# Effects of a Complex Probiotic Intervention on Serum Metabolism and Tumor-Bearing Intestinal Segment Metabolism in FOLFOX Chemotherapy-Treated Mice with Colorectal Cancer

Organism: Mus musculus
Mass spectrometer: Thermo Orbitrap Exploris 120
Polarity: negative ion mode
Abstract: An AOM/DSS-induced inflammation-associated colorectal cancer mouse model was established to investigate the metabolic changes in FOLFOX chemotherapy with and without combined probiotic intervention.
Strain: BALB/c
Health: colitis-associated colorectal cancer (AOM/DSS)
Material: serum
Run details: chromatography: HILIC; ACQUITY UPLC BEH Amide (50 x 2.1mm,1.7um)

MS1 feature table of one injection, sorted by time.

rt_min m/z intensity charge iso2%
4.73 960.968 2.2e4 2 -
4.75 340.930 9.5e4 - -
4.75 968.022 4.9e4 - -
4.75 611.143 4.6e4 1 -
4.76 141.016 8.2e5 - -
4.77 154.062 3.7e5 - -
4.77 372.970 7.2e4 - -
4.77 293.996 4.8e4 - -
4.79 294.992 2.1e5 1 -
4.79 385.006 2.2e4 - -
4.80 193.023 8.3e4 - -
4.80 270.002 4.0e4 - -
4.80 99.008 2.6e4 - -
4.81 191.010 3.8e4 - -
4.81 298.931 2.6e4 - -
4.81 282.957 2.5e4 - -
4.82 213.085 5.9e4 - -
4.84 174.946 6.2e4 - -
4.84 1089.151 3.8e4 - -
4.85 111.008 2.1e5 - -
4.85 87.008 5.3e4 - -
4.85 216.059 5.1e4 - -
4.85 118.998 3.5e4 - -
4.86 131.082 2.3e5 - -
4.86 96.969 2.0e5 - -
4.86 116.928 1.9e5 - -
4.86 305.047 3.8e4 - -
4.86 283.256 3.5e4 - -
4.86 155.065 2.6e4 - -
4.87 189.124 2.9e4 - -
4.89 178.972 3.2e4 - -
4.89 252.923 2.2e4 - -
4.89 337.109 2.1e4 - -
4.89 209.030 2.1e4 - -
4.90 173.104 4.5e5 - -
4.90 145.098 3.8e5 - -
4.90 255.107 9.4e4 - -
4.90 348.041 5.7e4 - -
4.90 293.062 3.4e4 - -
4.90 78.959 2.8e4 - -
4.90 161.913 2.2e4 - -
4.91 968.135 2.7e4 - -
4.92 258.081 4.9e4 - -
4.92 308.154 2.4e4 - -
4.92 968.023 2.2e4 - -
4.93 398.123 9.4e4 - -
4.93 230.075 9.1e4 - -
4.93 341.191 3.2e4 - -
4.93 328.026 2.5e4 - -
4.93 299.169 2.1e4 - -
4.95 278.999 5.8e4 - -
4.95 174.107 3.0e4 - -
4.96 278.000 5.4e5 - -
4.96 319.062 1.1e5 1 -
4.96 320.047 5.5e4 - -
4.96 265.056 3.3e4 - -
4.96 469.160 2.4e4 - -
4.97 145.098 5.8e5 1 -
4.97 88.988 3.1e5 - -
4.97 330.031 8.5e4 - -
4.97 313.185 3.8e4 - -
4.98 425.122 8.0e4 1 -
5.00 271.080 2.2e4 - -
5.01 307.150 1.3e5 - -
5.01 356.170 6.0e4 - -
5.01 249.986 3.2e4 - -
5.01 322.149 2.1e4 - -
5.01 209.045 2.1e4 - -
5.01 496.159 2.1e4 - -
5.02 325.966 1.3e5 1 -
5.02 227.101 1.1e5 - -
5.02 356.977 4.2e4 - -
5.02 279.996 3.5e4 - -
5.03 247.989 4.1e5 - -
5.03 88.988 3.3e5 - -
5.03 116.928 1.9e5 - -
5.03 295.919 1.4e5 - -
5.03 307.956 5.8e4 - -
5.03 385.933 2.6e4 - -
5.06 355.977 2.0e5 - -
5.06 296.919 2.4e4 - -
5.07 357.973 2.3e4 - -
5.08 116.928 2.4e5 - -
5.08 154.947 7.3e4 - -
5.08 248.988 4.3e4 - -
5.10 237.957 4.7e4 - -
5.11 88.988 3.8e5 - -
5.11 75.008 2.8e4 - -
5.11 297.916 2.3e4 - -
5.12 133.014 6.3e5 - -
5.12 373.896 9.9e4 1 17
5.12 433.954 4.1e4 - -
5.12 149.046 3.3e4 - -
5.12 304.927 3.3e4 - -
5.12 112.040 3.2e4 - -
5.12 229.979 2.5e4 - -
5.12 134.894 2.4e4 - -
5.13 141.016 6.5e5 - -
5.13 391.907 4.8e5 1 16
5.13 315.926 1.7e5 - -
5.13 130.087 1.3e5 - -
5.13 403.944 5.1e4 - -
5.13 135.045 2.4e4 - -
5.15 313.930 1.8e6 - -
5.15 236.952 3.4e5 - -
5.15 370.868 4.2e4 - -
5.15 84.951 3.3e4 - -
5.15 311.901 2.1e4 - -
5.16 126.905 4.9e4 - -
5.16 244.960 4.3e4 - -
5.16 234.913 3.5e4 - -
5.16 308.854 2.5e4 - -
5.16 288.908 2.1e4 - -
5.17 172.957 8.7e5 - -
5.17 116.928 3.3e5 - -
5.17 196.994 1.2e5 - -
5.17 227.004 9.3e4 - -
5.17 233.923 6.0e4 - -
5.17 239.871 5.5e4 - -
5.17 310.854 5.4e4 - -
5.17 236.870 5.3e4 - -
5.17 117.928 4.0e4 - -
5.17 311.855 3.3e4 - -
5.17 178.983 3.3e4 - -
5.17 316.846 2.7e4 - -
5.17 110.024 2.3e4 - -
5.17 156.001 2.1e4 - -
5.18 141.016 6.7e5 - -
5.18 195.905 6.1e5 1 -
5.18 232.924 3.6e5 - -
5.18 350.859 3.0e5 1 14
5.18 273.882 3.0e5 - -
5.18 237.950 1.5e5 - -
5.18 240.870 1.3e5 - -
5.18 166.983 1.3e5 - -
5.18 237.870 9.2e4 - -
5.18 173.957 9.1e4 - -
5.18 310.901 8.8e4 - -
5.18 372.970 8.6e4 1 -
5.18 82.954 8.6e4 - -
5.18 234.871 8.3e4 - -
5.18 469.884 7.4e4 1 -
5.18 284.919 7.4e4 1 -
5.18 270.888 7.1e4 - -
5.18 176.895 5.6e4 - -
5.18 309.855 4.5e4 - -
5.18 318.847 3.7e4 - -
5.18 293.890 3.0e4 - -
5.18 316.925 3.0e4 - -
5.18 384.833 2.7e4 - -
5.20 272.882 1.4e6 - -
5.20 314.929 3.1e5 - -
5.20 192.911 1.9e5 - -
5.20 196.903 1.8e5 - -
5.20 274.879 1.3e5 - -
5.20 238.869 1.0e5 - -
5.20 428.837 7.4e4 - -
5.20 312.856 6.0e4 - -
5.20 210.931 4.8e4 - -
5.20 306.856 4.4e4 - -
5.20 234.921 4.3e4 - -
5.20 286.910 3.9e4 - -
5.20 256.960 3.7e4 - -
5.20 388.831 2.9e4 - -
5.20 371.973 2.3e4 - -
5.20 275.879 2.2e4 - -
5.20 162.893 2.2e4 - -
5.21 292.890 1.3e5 - -
5.21 208.934 1.1e5 - -
5.21 444.903 3.7e4 - -
5.22 88.988 2.8e5 - -
5.22 390.832 4.4e4 - -
5.22 292.945 2.7e4 - -
5.22 314.857 2.5e4 - -
5.22 171.066 2.3e4 - -
5.22 396.864 2.2e4 - -
5.22 315.848 2.1e4 - -
5.23 336.898 1.4e5 - -
5.23 232.978 1.3e5 - -
5.23 242.872 5.0e4 - -
5.23 338.895 2.7e4 - -
5.23 348.934 2.1e4 - -
5.23 429.836 2.1e4 - -
5.25 174.954 5.7e4 - -
5.25 387.832 2.7e4 - -
5.25 392.834 2.1e4 - -
5.26 254.960 4.0e4 - -
5.27 256.919 3.8e4 - -
5.27 334.896 3.4e4 - -
5.30 360.933 2.3e4 - -
5.31 88.988 1.2e5 - -
5.38 335.901 3.7e4 - -
5.38 337.897 3.0e4 - -
5.44 417.904 2.2e4 - -
5.51 418.901 6.6e4 1 -
5.51 516.877 2.2e4 - -
5.52 434.874 3.3e4 - -
5.52 538.860 2.7e4 1 -
5.54 94.980 1.3e5 - -
5.55 254.881 2.7e4 - -
5.55 252.884 2.4e4 - -
5.55 440.884 2.4e4 - -
5.65 112.987 1.1e5 - -
5.79 116.928 1.2e5 - -
5.84 116.928 1.2e5 - -
